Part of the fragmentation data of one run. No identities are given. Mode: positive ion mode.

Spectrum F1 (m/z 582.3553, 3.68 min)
80.0524[21]
87.0414[32]
89.0581[69]
133.0847[86]
155.0990[22]
177.1100[100]
243.1507[24]
313.0977[27]
579.3553[22]
580.3676[24]

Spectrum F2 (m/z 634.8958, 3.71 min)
89.0588[100]
124.0773[15]
133.0835[100]
175.0936[17]
177.1131[48]
199.1250[17]
221.1377[41]
243.1516[22]
254.1327[15]
634.8904[29]

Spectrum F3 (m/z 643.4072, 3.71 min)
87.0449[12]
89.0579[35]
133.0853[75]
177.1103[34]
634.8935[54]
635.3983[37]
635.8983[21]
637.3734[29]
637.8765[16]
643.4103[100]

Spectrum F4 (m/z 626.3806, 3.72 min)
89.0583[33]
133.0838[34]
177.1096[14]
221.1369[13]
265.1638[9]
319.1630[9]
623.0324[100]
623.8616[8]
624.0323[22]
626.3733[10]

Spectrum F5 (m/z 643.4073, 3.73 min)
87.0424[34]
89.0579[43]
133.0850[100]
138.0904[18]
177.1106[44]
221.1357[40]
265.1602[21]
634.8951[67]
635.4005[24]
643.4082[63]

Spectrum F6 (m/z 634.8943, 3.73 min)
89.0591[75]
133.0854[100]
175.0962[21]
177.1096[57]
221.1371[23]
265.1614[33]
276.1583[18]
626.8671[16]
633.3442[21]
634.8959[36]

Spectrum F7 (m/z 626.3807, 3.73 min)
89.0586[14]
124.0788[7]
133.0849[15]
177.1082[8]
221.1403[8]
319.1636[14]
468.2457[10]
541.0067[8]
623.0303[100]
624.0381[28]

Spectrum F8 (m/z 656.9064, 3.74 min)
89.0581[100]
133.0845[68]
159.1032[17]
177.1109[43]
221.1322[23]
252.1677[27]
265.1650[23]
287.1741[18]
655.3510[21]
656.9031[22]

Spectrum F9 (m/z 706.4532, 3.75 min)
83.0472[2]
117.0680[2]
131.0870[2]
157.0963[2]
221.1103[2]
262.1554[2]
399.3456[2]
415.2041[2]
560.3956[3]
706.4532[100]

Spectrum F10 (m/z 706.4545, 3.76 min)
147.1138[1]
157.0979[1]
253.2002[1]
367.1806[1]
381.3249[1]
398.3395[2]
399.3488[2]
560.3928[2]
704.4400[1]
706.4538[100]

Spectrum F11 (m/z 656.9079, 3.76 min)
89.0580[41]
124.0796[20]
133.0838[100]
166.0901[20]
177.1097[61]
221.1353[42]
243.1496[35]
309.1863[22]
653.3940[22]
655.3623[21]

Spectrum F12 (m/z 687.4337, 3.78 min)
89.0569[44]
133.0806[49]
177.1136[39]
309.1867[33]
560.2239[30]
678.9232[75]
679.4372[35]
681.4054[43]
681.9073[30]
687.4275[100]

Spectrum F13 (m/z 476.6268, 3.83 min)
87.0429[8]
89.0582[65]
102.0642[13]
124.0810[22]
133.0851[100]
146.0938[10]
155.0946[15]
177.1132[24]
188.0981[10]
265.1665[8]

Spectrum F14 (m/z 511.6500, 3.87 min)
80.0529[28]
89.0583[75]
102.0672[29]
124.0805[29]
133.0840[100]
146.0936[27]
155.0981[49]
177.1100[73]
199.1237[57]
215.1259[68]

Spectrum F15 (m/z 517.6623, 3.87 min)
89.0573[45]
102.0667[34]
124.0803[21]
133.0832[100]
144.0774[25]
166.0876[22]
177.1112[81]
215.1252[32]
221.1329[34]
265.1682[23]

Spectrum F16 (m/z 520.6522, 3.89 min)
80.0554[14]
89.0584[45]
102.0660[17]
124.0815[24]
133.0846[100]
146.0936[18]
155.0981[22]
177.1114[39]
188.1012[12]
221.1353[21]

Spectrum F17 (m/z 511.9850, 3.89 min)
80.0547[23]
87.0421[17]
89.0565[100]
102.0705[18]
133.0849[74]
134.0871[28]
155.1002[19]
166.0880[19]
177.1098[79]
215.1269[42]

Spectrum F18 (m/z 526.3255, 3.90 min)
89.0578[67]
124.0779[16]
131.0678[14]
133.0849[100]
155.0976[24]
177.1100[33]
199.1252[12]
221.1400[36]
243.1494[13]
287.1803[14]

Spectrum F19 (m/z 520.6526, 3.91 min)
89.0574[100]
102.0661[43]
133.0842[90]
155.0992[55]
161.1294[17]
175.0853[15]
177.1111[60]
199.1266[37]
221.1373[17]
272.1549[16]

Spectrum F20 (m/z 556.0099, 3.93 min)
89.0586[100]
124.0791[21]
133.0858[89]
155.0993[23]
177.1093[84]
199.1243[24]
210.1143[27]
215.1282[50]
221.1360[44]
232.1273[21]

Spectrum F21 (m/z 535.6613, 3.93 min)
87.0401[17]
89.0584[83]
124.0773[16]
133.0848[100]
135.0826[19]
146.0938[15]
155.0975[21]
177.1104[49]
178.1147[14]
221.1364[29]

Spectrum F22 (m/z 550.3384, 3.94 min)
80.0519[26]
89.0578[74]
102.0666[35]
133.0836[100]
146.0955[28]
155.0994[43]
177.1091[72]
199.1201[40]
221.1365[23]
429.2860[26]

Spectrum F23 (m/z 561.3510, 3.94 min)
89.0572[56]
102.0655[24]
124.0784[21]
133.0842[100]
177.1112[84]
215.1255[25]
221.1318[21]
243.1481[26]
559.3520[24]
561.3557[41]

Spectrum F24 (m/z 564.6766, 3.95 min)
89.0582[55]
102.0665[26]
117.0926[18]
131.0700[16]
133.0836[100]
155.0994[23]
177.1109[45]
221.1355[19]
265.1629[17]
561.3397[16]

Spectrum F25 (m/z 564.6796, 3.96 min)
87.0425[17]
89.0593[67]
102.0683[21]
133.0846[100]
134.0890[16]
155.0988[21]
177.1122[60]
199.1232[18]
221.1349[23]
265.1639[23]

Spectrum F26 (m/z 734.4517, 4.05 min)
81.0326[12]
133.0868[11]
177.1111[23]
208.0018[14]
215.1259[100]
216.1306[16]
259.1562[11]
369.2173[16]
699.4021[12]
734.4595[90]

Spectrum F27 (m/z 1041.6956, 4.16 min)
187.1495[10]
203.1380[9]
449.3040[12]
467.3165[12]
485.3263[100]
486.3297[42]
503.3394[24]
521.3495[61]
522.3500[14]
1041.6849[8]

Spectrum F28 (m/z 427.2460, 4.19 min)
110.0901[4]
247.1317[4]
248.2404[5]
289.1599[7]
317.1856[4]
418.7495[4]
425.1922[4]
425.2213[4]
425.2937[4]
427.2456[100]

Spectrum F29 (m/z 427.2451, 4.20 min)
121.0990[7]
146.0949[8]
247.1303[7]
300.1774[6]
313.1817[6]
367.1672[8]
425.1938[9]
425.2744[9]
425.2983[10]
427.2431[100]

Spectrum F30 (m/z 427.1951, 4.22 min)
121.1004[11]
241.1669[11]
273.1472[7]
307.1483[13]
343.1798[8]
368.1719[11]
425.1158[8]
425.2090[8]
425.2898[11]
427.1940[100]

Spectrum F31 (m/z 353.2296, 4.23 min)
170.1268[15]
180.0989[8]
187.0620[10]
281.1370[8]
301.2173[9]
313.1574[8]
326.1774[11]
351.1821[12]
351.2431[12]
353.2317[100]

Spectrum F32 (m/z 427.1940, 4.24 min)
121.0970[18]
133.0666[15]
150.9067[13]
191.0639[12]
325.1588[15]
325.1867[27]
367.1726[23]
425.2119[22]
425.2473[14]
427.1925[100]

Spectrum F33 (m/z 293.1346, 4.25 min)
110.0977[15]
124.0743[9]
141.1217[11]
155.1036[16]
155.1407[9]
173.1258[13]
210.8410[9]
233.1124[19]
253.1554[11]
293.1322[100]

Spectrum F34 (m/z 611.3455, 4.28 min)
150.0887[29]
166.0836[37]
168.1005[46]
275.1743[26]
291.1673[34]
293.1840[100]
294.1879[15]
608.3093[16]
609.3339[32]
611.3474[57]

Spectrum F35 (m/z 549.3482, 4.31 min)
227.1537[6]
271.1445[8]
299.1740[100]
300.1813[85]
301.1836[24]
424.2564[8]
425.2649[10]
426.2744[9]
547.3290[16]
549.3434[94]

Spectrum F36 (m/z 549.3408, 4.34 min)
225.1384[6]
241.1655[6]
271.1445[5]
299.1738[94]
300.1817[100]
301.1857[21]
424.2564[8]
425.2659[15]
547.3273[10]
549.3429[82]

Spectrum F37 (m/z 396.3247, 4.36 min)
161.0958[2]
225.1719[2]
227.1947[3]
262.0946[2]
285.1500[3]
364.1801[2]
373.2145[3]
381.2958[2]
394.2282[4]
396.3233[100]

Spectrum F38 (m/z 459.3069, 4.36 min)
95.0849[12]
117.0665[8]
121.1019[9]
135.1178[8]
174.1311[9]
240.1104[8]
415.2215[11]
445.2492[9]
457.2883[19]
459.3083[100]

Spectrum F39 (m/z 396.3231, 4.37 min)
87.0805[2]
97.0992[2]
117.0902[2]
145.1054[2]
157.9693[2]
175.1028[2]
273.1829[3]
301.1717[2]
341.2449[2]
396.3249[100]

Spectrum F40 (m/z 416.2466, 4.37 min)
111.0844[12]
187.0781[16]
192.1524[10]
221.1412[12]
230.1182[27]
288.1274[12]
302.1422[31]
382.3249[10]
414.2072[13]
416.2493[100]

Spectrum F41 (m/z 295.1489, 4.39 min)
121.0947[10]
171.1155[8]
173.0355[9]
185.1489[8]
190.0898[10]
201.0023[8]
230.0806[10]
235.1276[19]
256.2607[8]
295.1488[100]

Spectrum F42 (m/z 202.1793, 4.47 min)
142.9643[2]
156.1706[2]
174.1837[100]
175.1878[7]
184.1668[29]
185.1691[2]
202.1773[94]

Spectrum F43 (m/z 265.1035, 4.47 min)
83.0878[9]
129.0636[9]
173.1621[9]
202.1205[9]
203.1009[8]
223.1151[15]
249.2020[12]
250.1200[10]
251.2564[9]
265.1017[100]

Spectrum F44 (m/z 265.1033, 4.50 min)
138.0821[11]
170.1290[10]
227.1412[11]
231.1115[6]
241.1234[8]
249.2202[7]
254.1389[7]
255.1508[9]
259.1255[6]
265.1016[100]

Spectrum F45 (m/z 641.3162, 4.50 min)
133.0847[9]
166.0589[10]
301.1525[34]
302.1624[13]
383.1591[9]
429.1650[32]
431.1823[11]
516.2333[100]
517.2354[23]
641.3222[44]

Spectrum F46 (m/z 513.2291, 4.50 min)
129.0707[12]
169.0492[12]
213.1598[10]
327.2319[11]
453.2123[12]
461.2667[9]
493.3080[14]
510.3271[10]
511.3670[10]
513.2327[100]

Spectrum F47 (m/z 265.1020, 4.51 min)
143.0888[7]
158.9930[8]
161.0560[8]
168.0635[8]
171.1199[9]
174.1316[9]
195.0910[9]
235.1093[7]
262.1428[11]
265.1000[100]

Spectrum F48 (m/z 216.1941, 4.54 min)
96.0826[3]
113.0934[2]
132.9838[2]
156.1711[13]
157.1608[2]
158.9322[4]
170.1535[2]
174.1850[43]
198.1788[8]
216.1945[100]

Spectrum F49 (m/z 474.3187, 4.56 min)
89.0564[16]
253.1868[20]
299.2000[17]
385.2404[13]
403.3947[14]
439.2876[14]
456.3025[26]
457.3029[13]
472.3390[22]
474.3134[100]

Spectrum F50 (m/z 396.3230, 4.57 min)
89.0598[2]
91.0609[2]
140.0685[2]
147.1198[3]
175.2071[2]
250.0935[2]
345.2393[3]
353.2576[2]
378.2302[2]
396.3250[100]

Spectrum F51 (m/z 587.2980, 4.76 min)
89.0600[12]
221.1356[15]
259.1451[12]
299.1372[100]
301.1543[12]
332.2249[14]
452.2225[12]
465.2328[15]
584.2659[23]
585.2660[42]

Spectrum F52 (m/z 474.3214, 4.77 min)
145.0981[17]
189.1792[12]
199.1458[13]
339.1821[13]
399.2061[19]
441.6986[12]
453.3115[15]
471.2994[19]
472.3167[42]
474.3245[100]

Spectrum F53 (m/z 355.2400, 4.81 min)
98.9862[6]
128.0666[6]
159.1151[6]
166.0952[6]
167.0209[6]
171.0016[6]
175.1558[5]
276.1887[5]
282.1273[5]
355.2422[100]

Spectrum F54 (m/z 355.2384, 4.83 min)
107.0837[92]
123.0771[85]
133.0957[66]
134.0959[79]
193.1217[91]
201.1628[100]
222.1593[98]
305.2021[75]
331.3013[74]
347.1996[70]

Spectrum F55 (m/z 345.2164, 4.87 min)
144.0453[5]
146.0584[10]
147.0578[9]
170.0564[8]
184.0743[15]
219.0754[9]
284.1984[16]
285.1940[36]
343.2067[66]
345.2138[100]

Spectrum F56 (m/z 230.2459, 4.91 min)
110.0721[7]
117.0409[5]
148.0772[4]
156.1739[8]
176.1846[7]
187.0755[10]
195.1367[18]
212.2392[5]
230.2468[100]

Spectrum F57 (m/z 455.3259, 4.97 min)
89.0589[2]
171.1361[43]
172.1416[5]
339.2437[3]
413.2661[4]
437.3168[12]
438.3233[3]
453.2625[2]
453.3311[2]
455.3262[100]

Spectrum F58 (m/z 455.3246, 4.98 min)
89.0592[3]
171.1354[61]
172.1409[11]
313.2272[3]
413.2695[6]
419.2636[2]
437.3145[17]
438.3164[6]
453.3042[3]
455.3258[100]

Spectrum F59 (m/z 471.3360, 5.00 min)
133.0831[2]
171.1364[100]
172.1400[12]
453.3042[20]
454.3063[3]
471.3333[5]

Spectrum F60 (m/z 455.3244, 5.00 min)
171.1139[4]
171.1378[88]
172.1390[9]
177.1104[4]
221.1407[4]
339.2408[5]
437.3178[16]
438.3130[6]
453.2479[5]
455.3256[100]

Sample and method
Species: Homo sapiens
MS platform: maXis
Preparation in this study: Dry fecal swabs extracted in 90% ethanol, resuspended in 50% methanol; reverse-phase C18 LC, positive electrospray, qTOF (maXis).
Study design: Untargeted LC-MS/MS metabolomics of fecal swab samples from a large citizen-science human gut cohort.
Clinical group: unhealthy (not otherwise specified)
Material: feces
Extract: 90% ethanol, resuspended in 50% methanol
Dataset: AmericanGut3K dataset
